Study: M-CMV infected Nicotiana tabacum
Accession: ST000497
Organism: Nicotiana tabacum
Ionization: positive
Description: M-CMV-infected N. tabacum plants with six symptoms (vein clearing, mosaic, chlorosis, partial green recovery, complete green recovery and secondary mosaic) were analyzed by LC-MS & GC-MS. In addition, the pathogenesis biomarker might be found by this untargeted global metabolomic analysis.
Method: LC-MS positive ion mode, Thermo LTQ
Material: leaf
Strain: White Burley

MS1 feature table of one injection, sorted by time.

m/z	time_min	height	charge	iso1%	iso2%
296.0	3.16	1.2e4	-	-	-
684.4	3.16	9.9e3	-	-	-
411.4	3.16	9.5e3	-	-	-
361.4	3.16	8.7e3	-	-	-
335.4	3.16	8.5e3	-	-	-
356.2	3.16	2.1e4	1	33	-
340.2	3.16	1.7e4	-	-	-
260.1	3.16	1.6e4	-	-	-
431.4	3.16	1.3e4	-	-	-
390.4	3.17	1.1e4	-	-	-
371.3	3.18	1.9e4	1	34	-
366.3	3.18	1.6e4	1	36	-
148.1	3.18	1.5e4	-	-	-
162.1	3.18	1.4e4	-	-	-
353.3	3.18	1.1e4	-	-	-
250.2	3.18	9.3e3	-	-	-
315.2	3.18	8.8e3	-	-	-
405.3	3.19	2.2e4	-	-	-
91.0	3.19	1.7e4	-	-	-
272.2	3.19	4.8e4	1	26	-
685.6	3.19	1.7e4	1	59	-
379.3	3.19	1.4e4	-	-	-
323.3	3.19	9.2e3	-	-	-
688.3	3.21	4.4e4	1	30	-
262.2	3.22	1.7e4	-	-	-
511.7	3.22	9.4e3	-	-	-
359.4	3.22	9.1e3	-	-	-
473.7	3.22	8.5e3	-	-	-
538.2	3.22	2.8e4	-	-	-
348.2	3.22	2.2e4	-	-	-
451.0	3.22	1.7e4	1	42	-
516.9	3.22	1.7e4	1	53	-
155.1	3.22	1.5e4	-	-	-
449.0	3.22	1.0e4	-	-	-
631.5	3.22	9.2e3	-	-	-
276.0	3.22	8.3e3	-	-	-
334.1	3.22	8.3e3	-	-	-
540.2	3.23	3.3e4	-	-	-
434.3	3.23	2.9e4	-	-	-
855.5	3.23	1.6e4	1	34	-
545.4	3.23	1.3e4	-	-	-
889.4	3.23	1.3e4	1	65	-
726.5	3.23	9.7e3	-	-	-
384.3	3.23	9.7e3	-	-	-
105.1	3.24	2.6e4	-	-	-
298.2	3.24	1.6e4	-	-	-
630.8	3.24	1.4e4	-	-	-
290.1	3.24	1.1e4	-	-	-
700.1	3.24	3.0e4	1	31	10
685.6	3.24	1.5e4	1	36	-
426.2	3.24	1.0e4	-	-	-
296.3	3.25	2.8e4	-	-	-
295.3	3.25	2.5e4	-	-	-
214.2	3.25	1.5e4	-	-	-
297.3	3.25	1.1e4	-	-	-
308.5	3.25	9.9e3	-	-	-
439.4	3.26	1.5e4	-	-	-
423.3	3.26	3.8e4	1	33	9
492.3	3.26	2.2e4	-	-	-
405.3	3.26	2.1e4	-	-	-
231.1	3.26	1.9e4	-	-	-
355.4	3.26	1.5e4	-	-	-
493.4	3.26	1.2e4	-	-	-
445.2	3.26	1.1e4	-	-	-
489.3	3.26	1.1e4	-	-	-
518.9	3.26	1.1e4	-	-	-
368.5	3.26	1.0e4	-	-	-
497.4	3.26	1.0e4	1	48	-
293.2	3.26	1.0e4	-	-	-
350.2	3.26	9.8e3	-	-	-
365.4	3.27	1.0e4	-	-	-
523.6	3.27	8.3e3	-	-	-
520.4	3.28	4.1e4	1	37	14
540.3	3.28	3.0e4	1	47	21
226.2	3.28	2.4e4	-	-	-
194.1	3.28	2.3e4	-	-	-
86.2	3.28	1.5e4	-	-	-
162.1	3.28	1.2e4	-	-	-
481.4	3.28	1.2e4	1	47	-
545.1	3.28	1.2e4	-	-	-
268.1	3.29	3.3e4	1	29	-
462.5	3.29	2.2e4	-	-	-
463.5	3.29	1.8e4	1	42	-
241.1	3.29	1.7e4	-	-	-
438.2	3.29	1.6e4	-	-	-
539.8	3.29	1.3e4	-	-	-
273.2	3.29	1.3e4	-	-	-
390.5	3.29	1.2e4	-	-	-
461.7	3.29	9.8e3	-	-	-
409.3	3.29	8.6e3	-	-	-
341.3	3.29	8.3e3	-	-	-
404.3	3.29	1.6e4	-	-	-
324.2	3.29	1.3e4	-	-	-
265.5	3.30	9.5e3	-	-	-
644.3	3.30	9.1e3	1	36	-
649.6	3.30	8.8e3	-	-	-
403.6	3.30	8.3e3	-	-	-
225.1	3.32	5.1e4	-	-	-
216.3	3.32	2.2e4	-	-	-
247.2	3.32	1.9e4	-	-	-
224.1	3.32	1.3e4	-	-	-
313.4	3.32	9.2e3	-	-	-
374.3	3.32	5.1e4	1	25	-
379.3	3.32	1.3e4	-	-	-
294.2	3.32	9.3e3	-	-	-
320.4	3.32	9.0e3	-	-	-
406.3	3.33	1.6e4	-	-	-
338.1	3.33	1.5e4	-	-	-
94.1	3.33	1.5e4	-	-	-
352.1	3.34	8.2e3	-	-	-
302.2	3.35	4.3e4	-	-	-
307.2	3.35	2.1e4	-	-	-
174.1	3.35	1.7e4	-	-	-
710.6	3.35	9.7e3	1	54	-
310.2	3.35	9.3e3	-	-	-
837.7	3.35	1.8e4	1	58	20
429.4	3.35	1.6e4	-	-	-
726.5	3.35	1.5e4	1	43	-
119.0	3.35	1.3e4	-	-	-
315.4	3.35	1.1e4	-	-	-
296.1	3.35	1.1e4	-	-	-
687.7	3.35	1.1e4	-	-	-
430.4	3.35	9.8e3	-	-	-
177.1	3.35	9.2e3	-	-	-
223.2	3.36	1.7e4	-	-	-
685.7	3.36	1.4e4	1	69	-
282.2	3.36	9.3e3	-	-	-
215.2	3.37	3.3e4	-	-	-
520.2	3.37	1.2e4	-	-	-
427.2	3.37	1.2e4	1	46	-
473.4	3.38	4.7e4	1	41	-
564.4	3.38	2.5e4	1	36	22
268.2	3.38	2.1e4	-	-	-
129.1	3.38	2.0e4	-	-	-
228.3	3.38	1.5e4	-	-	-
273.3	3.38	1.3e4	-	-	-
260.1	3.38	9.2e3	-	-	-
410.3	3.38	8.5e3	-	-	-
262.2	3.38	1.0e4	-	-	-
343.4	3.39	2.6e4	-	-	-
229.2	3.39	1.4e4	-	-	-
257.2	3.39	1.3e4	-	-	-
270.2	3.40	2.0e4	-	-	-
411.4	3.40	1.4e4	1	41	-
252.1	3.40	1.1e4	-	-	-
431.4	3.40	1.1e4	-	-	-
406.0	3.40	9.0e3	-	-	-
357.3	3.41	2.4e4	-	-	-
536.1	3.41	1.4e4	1	54	-
857.3	3.41	1.1e4	-	-	-
449.4	3.41	1.0e4	-	-	-
908.6	3.41	1.0e4	1	63	-
463.3	3.41	9.8e3	-	-	-
541.5	3.41	8.9e3	-	-	-
538.1	3.41	3.0e4	1	42	-
246.2	3.41	1.6e4	-	-	-
552.1	3.41	1.5e4	1	40	-
543.4	3.41	1.4e4	-	-	-
329.3	3.41	1.2e4	-	-	-
519.3	3.41	1.1e4	-	-	-
381.3	3.41	1.1e4	-	-	-
80.2	3.41	1.0e4	-	-	-
306.1	3.41	9.2e3	-	-	-
371.2	3.41	8.4e3	-	-	-
573.5	3.41	8.2e3	-	-	-
242.3	3.42	1.0e4	-	-	-
537.4	3.42	8.5e3	-	-	-
873.5	3.43	1.9e4	1	59	-
718.2	3.43	1.8e4	1	37	-
384.2	3.43	1.4e4	-	-	-
741.6	3.43	1.4e4	-	-	-
298.1	3.44	4.4e4	1	30	-
303.4	3.44	2.5e4	-	-	-
325.4	3.44	1.3e4	-	-	-
258.1	3.44	1.1e4	-	-	-
688.2	3.44	1.1e4	-	-	-
442.7	3.44	8.6e3	-	-	-
238.2	3.44	8.2e3	-	-	-
173.1	3.45	2.9e4	-	-	-
389.3	3.45	1.0e4	-	-	-
363.2	3.46	8.8e3	-	-	-
214.0	3.47	4.9e4	-	-	-
175.0	3.47	2.2e4	-	-	-
229.1	3.47	1.5e4	-	-	-
313.3	3.47	2.1e4	-	-	-
146.1	3.47	2.1e4	-	-	-
608.5	3.47	1.6e4	1	54	-
508.2	3.47	9.2e3	-	-	-
383.4	3.48	1.2e4	-	-	-
379.3	3.48	1.2e4	-	-	-
361.3	3.49	2.1e4	-	-	-
482.3	3.49	1.9e4	-	-	-
331.3	3.49	1.9e4	-	-	-
407.3	3.49	1.2e4	1	36	-
362.4	3.49	1.1e4	-	-	-
274.2	3.49	8.5e3	-	-	-
487.4	3.50	1.8e4	1	47	-
232.0	3.50	2.2e4	-	-	-
347.3	3.50	1.9e4	-	-	-
233.4	3.50	1.8e4	-	-	-
